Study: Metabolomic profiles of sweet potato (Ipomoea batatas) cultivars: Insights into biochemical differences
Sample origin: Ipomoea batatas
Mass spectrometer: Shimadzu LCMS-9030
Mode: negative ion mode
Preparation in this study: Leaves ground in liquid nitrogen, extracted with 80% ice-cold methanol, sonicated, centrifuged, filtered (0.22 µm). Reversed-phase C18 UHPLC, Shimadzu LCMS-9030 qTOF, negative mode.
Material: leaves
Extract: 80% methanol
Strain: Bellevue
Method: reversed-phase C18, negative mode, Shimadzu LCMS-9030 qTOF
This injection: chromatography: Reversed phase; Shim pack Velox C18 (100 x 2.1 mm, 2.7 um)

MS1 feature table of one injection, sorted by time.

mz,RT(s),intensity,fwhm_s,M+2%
590.8377,33,9.9e2,1,-
303.9123,33,9.2e2,2,-
216.9684,33,8.5e2,3,-
526.8677,33,2.1e3,1,88
278.9160,33,2.1e3,2,-
560.8195,33,1.8e3,1,-
612.8262,33,1.6e3,1,-
356.9208,33,3.0e3,2,38
724.7939,33,2.8e3,1,-
638.8247,33,2.6e3,1,88
644.7815,33,1.7e3,1,77
722.7852,33,1.6e3,1,-
362.8780,33,1.5e3,1,-
562.8173,33,1.5e3,1,-
444.8790,33,1.5e3,1,-
806.7479,33,1.2e3,1,-
130.9832,33,1.2e3,3,-
115.9893,33,1.0e3,4,-
116.9860,33,9.2e2,4,-
164.9348,33,9.1e2,2,-
565.0490,33,8.6e2,1,-
608.8057,33,3.4e3,1,75
446.8384,33,2.2e3,1,-
614.7633,33,1.7e3,1,73
448.8370,33,1.0e3,1,-
532.7999,33,1.0e3,1,-
336.1308,33,9.2e2,2,-
248.8969,33,1.7e3,2,-
382.1359,33,1.7e3,2,-
332.8598,33,1.7e3,2,-
530.8017,33,1.6e3,1,-
692.7654,33,1.6e3,1,100
430.8520,33,1.2e3,1,-
500.7836,33,1.1e3,2,-
698.7225,33,1.0e3,1,-
578.7858,33,1.0e3,1,-
700.7232,33,9.1e2,1,-
416.8214,34,1.6e3,1,-
494.8244,34,1.2e3,1,-
316.8733,34,1.1e3,2,-
496.8228,34,1.0e3,1,-
514.8156,34,9.7e2,1,-
682.7408,34,9.3e2,1,-
662.7492,34,9.1e2,1,-
128.9591,34,2.8e3,2,-
400.8336,34,1.9e3,2,-
401.0170,34,1.7e3,2,-
302.8400,34,1.0e3,2,-
600.7768,34,9.3e2,1,-
684.7384,34,9.0e2,1,-
319.0538,34,8.8e2,19,-
402.8323,34,1.4e3,2,-
380.8440,34,1.3e3,2,-
232.9111,34,1.1e3,2,-
154.0619,34,8.9e2,2,-
234.9082,34,8.4e2,2,-
296.8827,34,1.8e3,2,-
427.8530,34,1.4e3,2,-
318.8698,34,9.7e2,1,-
417.8251,34,9.2e2,2,-
343.8920,34,9.1e2,2,-
545.1138,34,2.1e3,2,-
145.9493,34,1.3e3,2,-
286.8531,34,1.1e3,2,-
175.9684,35,9.6e2,2,-
453.1197,35,1.5e3,1,-
535.0832,35,8.5e2,1,-
225.0614,35,3.1e3,4,-
253.0926,35,1.4e3,3,-
415.1464,35,3.3e3,3,-
275.0177,35,2.7e3,1,-
461.0472,35,2.3e3,2,53
299.0985,35,2.3e3,4,-
162.9395,35,1.4e3,3,-
146.0455,36,1.6e3,4,-
488.0671,36,1.2e3,2,-
285.9738,36,9.8e2,4,-
446.1511,36,1.8e3,1,-
451.0191,36,1.2e3,3,-
264.9891,36,1.1e3,2,-
365.0481,36,1.1e3,2,-
486.2186,36,8.4e2,2,-
161.0452,36,1.8e3,5,-
447.1357,36,1.8e3,1,-
437.0703,36,1.0e3,2,-
401.1306,36,1.0e3,2,-
217.0299,36,1.7e3,3,-
242.0517,36,1.2e3,5,-
276.0335,36,1.2e3,1,-
395.0610,36,1.2e3,2,-
477.1465,36,1.1e3,2,-
149.0454,36,1.0e3,3,-
135.0294,36,8.4e2,4,-
607.2106,36,3.3e3,2,-
165.0402,36,2.7e3,4,-
195.0507,36,2.1e3,4,-
445.1203,36,1.1e3,2,-
478.0380,36,1.1e3,4,-
289.0700,36,1.0e3,4,-
435.1262,36,9.3e2,4,-
488.1612,36,8.9e2,2,-
453.1043,37,3.3e3,5,-
507.1577,37,1.1e3,3,-
415.0429,37,9.7e2,4,-
453.1110,37,2.8e3,2,-
549.1674,37,1.0e3,3,-
191.3466,37,9.8e2,1,-
421.0399,37,2.7e3,3,-
329.9274,37,1.8e3,5,-
672.0444,37,8.7e2,5,-
475.1314,38,2.2e3,3,-
304.9917,38,1.2e3,5,-
191.4542,38,8.6e2,3,-
400.9537,38,1.6e3,7,-
365.0793,38,1.2e3,2,-
259.0228,38,8.3e2,8,-
571.0930,38,1.7e3,6,-
267.0718,38,1.2e3,7,-
430.8784,38,1.0e3,3,-
245.0430,38,8.9e2,10,-
391.1057,38,1.8e3,3,-
601.1758,38,1.2e3,4,-
219.0145,38,1.2e3,9,-
498.9160,38,1.1e3,8,-
239.0771,38,1.9e3,10,-
333.0619,39,3.0e3,5,-
254.0518,39,1.9e3,5,-
291.9713,39,1.1e3,6,-
496.9152,39,2.8e3,9,-
452.9636,39,1.4e3,4,-
254.0157,39,8.8e2,4,-
707.0203,39,8.8e2,6,-
684.9564,39,8.5e2,6,-
726.8985,40,1.6e3,7,-
764.8559,40,1.1e3,5,-
862.8241,40,1.0e3,6,-
786.9169,40,8.9e2,1,-
112.0116,40,2.2e3,9,-
145.0139,40,9.7e2,11,-
415.0051,40,1.5e3,9,-
191.3117,40,1.1e3,7,-
584.9956,40,8.9e2,8,-
275.0215,40,1.3e3,5,-
596.8824,40,1.0e3,8,-
191.2221,40,9.9e2,6,-
500.8256,40,8.6e2,5,-
547.0388,41,2.7e3,9,-
129.0188,41,2.5e3,12,-
632.8401,41,8.4e2,6,-
818.8709,41,9.9e2,3,-
534.9453,41,8.4e2,7,-
824.8693,41,2.1e3,6,-
682.9505,41,1.5e3,6,-
130.9982,41,1.0e3,9,-
226.9967,41,8.6e2,6,-
644.9889,41,2.0e3,7,-
550.9314,41,1.2e3,7,-
956.8817,41,8.9e2,5,-
780.9167,41,8.6e2,4,-
462.8706,42,1.6e3,8,-
808.8854,42,1.5e3,8,-
364.9000,42,1.9e3,10,-
558.9244,42,1.4e3,2,-
826.8670,42,1.0e3,7,-
912.9310,42,8.9e2,4,-
918.9254,42,1.5e3,7,-
689.9463,42,8.7e2,7,-
193.0245,42,3.5e3,11,-
666.9622,42,1.1e3,8,-
191.5675,42,8.4e2,3,-
594.8844,42,3.2e3,8,-
730.8105,42,9.1e2,6,-
578.9021,43,1.7e3,9,-
557.9308,43,1.4e3,7,-
629.0055,43,1.3e3,9,-
770.9289,43,1.0e3,6,-
672.9587,43,2.3e3,6,-
288.9873,43,1.4e3,9,-
597.0440,43,1.1e3,5,-
191.1173,43,1.1e3,9,-
703.8985,43,9.8e2,7,-
191.4675,43,9.4e2,2,-
191.2407,43,9.1e2,6,-
846.8410,43,9.1e2,6,-
591.0466,43,1.0e3,10,-
676.8713,43,9.4e2,5,-
940.8989,43,8.5e2,5,-
692.8558,43,1.3e3,8,-
540.9452,44,3.0e3,8,41
460.9586,44,2.6e3,8,-
433.0034,44,2.5e3,9,-
710.9157,44,1.0e3,6,-
674.9578,44,9.7e2,6,-
502.9868,44,2.6e3,6,-
786.9125,44,1.7e3,6,-
444.9744,44,1.3e3,11,-
690.9427,44,1.3e3,7,-
635.0037,44,1.8e3,6,-
609.8396,44,8.3e2,9,-
406.0213,44,1.8e3,6,-
558.9278,44,1.8e3,4,-
310.9634,45,1.2e3,3,-
391.0696,45,9.1e2,13,-
480.9352,45,8.5e2,15,-
473.9147,45,2.7e3,10,-
407.0159,45,1.4e3,8,-
191.1269,45,1.3e3,7,-
417.0172,45,1.1e3,8,-
446.8873,45,9.4e2,10,-
673.9601,45,8.4e2,6,-
513.1152,46,1.7e3,16,-
191.1104,46,2.0e3,1,-
310.9688,46,1.0e3,2,-
347.0205,47,8.3e2,2,-
348.9210,47,8.6e2,4,-
436.9639,47,1.2e3,13,-
611.1457,47,1.0e3,18,-
205.0351,48,1.8e3,15,-
191.1315,48,1.2e3,2,-
117.0189,48,9.4e2,4,-
441.0780,48,9.0e2,8,-
318.0584,48,1.1e3,15,-
191.1172,48,1.5e3,7,-
147.0295,49,1.6e3,8,-
310.9680,49,1.4e3,9,-
360.0711,49,1.0e3,5,-
337.0445,49,2.0e3,6,-
586.0485,49,8.3e2,11,-
565.0487,50,2.0e3,16,-
421.0403,50,1.2e3,7,-
440.0810,50,1.4e3,15,-
342.1129,50,1.1e3,8,-
426.0231,50,8.5e2,19,-
431.1049,51,2.2e3,10,-
406.0261,51,1.3e3,6,-
370.0865,51,1.0e3,9,-
415.1464,51,1.1e3,12,-
461.1517,51,3.3e3,15,-
405.0643,52,9.2e2,11,-
467.0514,52,8.3e2,7,-
133.0505,53,8.7e2,6,-
347.0226,53,1.1e3,4,-
289.9367,53,1.0e3,17,-
483.1153,54,1.1e3,8,-
309.1185,54,1.8e3,12,-
191.1148,55,1.1e3,1,-
347.0984,56,1.8e3,6,-
359.0991,56,1.7e3,7,-
355.1251,56,1.0e3,6,-
371.0985,57,2.5e3,10,-
373.0557,57,9.5e2,2,-
301.0929,57,1.1e3,7,-
501.1471,58,8.8e2,10,-
411.0250,58,8.3e2,11,-
159.0297,59,2.4e3,10,-
465.1039,59,1.3e3,6,-
395.0635,60,8.3e2,13,-
491.0967,61,1.3e3,8,-
305.0669,61,1.0e3,8,-
403.0377,61,1.9e3,10,-
373.0539,61,1.4e3,7,-
367.0655,61,8.4e2,9,-
137.0240,62,1.2e3,6,-
497.1310,62,1.9e3,10,-
368.0629,63,1.8e3,8,-
429.0892,63,1.4e3,12,-
389.0282,63,9.2e2,8,-
345.0831,63,2.8e3,11,-
341.0435,63,1.5e3,11,-
397.0595,63,9.0e2,5,-
335.0538,64,1.4e3,10,-
321.0620,65,1.2e3,11,-
164.0715,65,1.1e3,5,-
311.0779,65,8.8e2,9,-
309.1153,65,8.7e2,5,-
300.0210,66,9.5e2,14,-
395.0296,66,2.7e3,9,-
282.0106,66,9.6e2,11,-
273.0021,68,1.4e3,14,-
315.0724,68,3.4e3,15,-
503.0970,68,8.7e2,9,-
467.1204,69,2.3e3,11,-
385.0240,70,2.5e3,19,-
304.1516,72,1.2e3,6,-
341.0875,72,2.1e3,14,-
417.2000,73,1.3e3,8,-
311.1351,74,2.1e3,9,-
503.1417,76,2.9e3,12,-
299.0773,76,3.7e3,11,-
391.0647,76,8.9e2,3,-
420.1455,77,8.6e2,11,-
323.1353,77,8.6e2,9,-
302.0602,78,1.1e3,9,-
594.1407,79,1.1e3,9,-
353.2053,79,3.0e3,2,-
498.1628,81,9.0e2,11,-
443.0582,81,1.2e3,18,-
353.3015,83,1.0e3,2,-
452.0051,83,9.0e2,6,-
218.1034,84,3.5e3,10,-
433.0995,84,1.4e3,9,-
495.9950,85,1.0e3,17,-
329.0881,86,1.3e3,14,-
279.1087,87,8.5e2,14,-
391.0447,87,2.2e3,17,-
739.1884,87,1.2e3,9,-
203.0826,87,9.1e2,8,-
351.0727,87,8.5e2,15,-
431.1202,87,9.1e2,19,-
453.0132,88,1.5e3,16,-
452.0061,88,1.1e3,10,-
356.0982,88,1.0e3,11,-
354.2319,88,8.4e2,11,-
465.0668,88,1.0e3,16,-
452.0617,88,1.0e3,17,-
353.2212,89,3.1e3,9,-
745.1482,89,1.4e3,8,-
353.2979,89,8.4e2,3,-
723.1792,90,1.4e3,9,-
179.0352,90,1.0e3,11,-
178.9947,90,1.1e3,6,-
473.0403,91,1.6e3,18,-
354.2084,91,1.2e3,14,-
451.0577,91,3.6e3,16,-
437.0414,91,1.2e3,13,-
353.3348,92,1.3e3,2,-
411.0467,92,1.4e3,14,-
931.2329,92,8.9e2,11,-
376.0737,93,3.3e3,16,-
421.0711,93,1.7e3,12,-
805.2213,93,8.6e2,3,-
366.0214,94,9.8e2,3,-
437.1095,95,1.1e3,6,-
289.0726,95,8.5e2,2,-
353.2040,96,3.4e3,3,-
549.0955,96,1.1e3,20,-
865.2008,96,1.8e3,10,-
353.1974,96,1.5e3,2,-
645.1240,97,1.1e3,9,-
386.9961,97,9.2e2,2,-
371.0973,97,8.6e2,9,-
497.1299,97,1.5e3,6,-
599.1190,97,8.6e2,9,-
515.1382,98,1.6e3,12,-
377.0848,100,8.6e2,2,-
373.0337,100,2.9e3,11,-
375.0311,100,1.3e3,11,-
447.1153,100,1.6e3,11,-
383.0616,101,1.6e3,9,-
299.0776,101,9.6e2,10,-
404.0845,101,1.1e3,12,-
285.0617,102,1.4e3,9,-
497.1085,103,2.6e3,15,-
369.0310,103,1.1e3,29,-
379.0770,103,9.7e2,7,-
337.0570,103,9.1e2,16,-
351.0490,103,3.0e3,11,-
342.0917,103,3.6e3,15,-
378.0684,104,2.3e3,11,-
369.0310,104,1.1e3,29,-
497.1126,104,3.0e3,1,-
219.0512,104,1.4e3,11,-
467.1203,105,2.4e3,23,-
410.0764,106,8.8e2,9,-
353.0472,106,1.3e3,10,-
153.0191,106,9.8e2,13,-
507.1365,107,1.1e3,16,-
366.9986,107,9.5e2,9,-
409.0781,107,2.5e3,12,-
453.1310,107,1.8e3,14,-
627.1585,108,1.8e3,6,-
514.1212,108,2.4e3,15,-
430.0586,108,1.2e3,8,-
287.0564,108,1.1e3,12,-
519.1126,109,2.9e3,12,-
462.1342,109,1.9e3,16,-
498.1346,109,1.4e3,3,-
366.0043,109,1.2e3,11,-
386.9828,109,8.7e2,14,-
520.1157,109,8.6e2,15,-
489.1000,110,3.3e3,18,-
488.1057,110,1.9e3,17,-
549.0967,110,9.2e2,21,-
137.0241,110,1.3e3,10,-
443.1201,110,1.1e3,14,-
499.1061,111,9.9e2,10,-
451.2634,112,1.1e3,2,-
529.1188,112,1.3e3,14,-
396.0556,113,1.0e3,12,-
173.0453,114,1.8e3,11,-
763.2113,114,1.2e3,12,-
379.0656,115,2.6e3,14,-
490.1026,115,8.6e2,14,-
515.1397,116,3.0e3,13,-
352.0677,117,1.1e3,11,-
565.1191,118,9.9e2,17,-
357.0595,120,3.5e3,14,-
335.0775,120,1.8e3,13,-
327.0463,120,1.7e3,14,-
498.1342,120,9.7e2,8,-
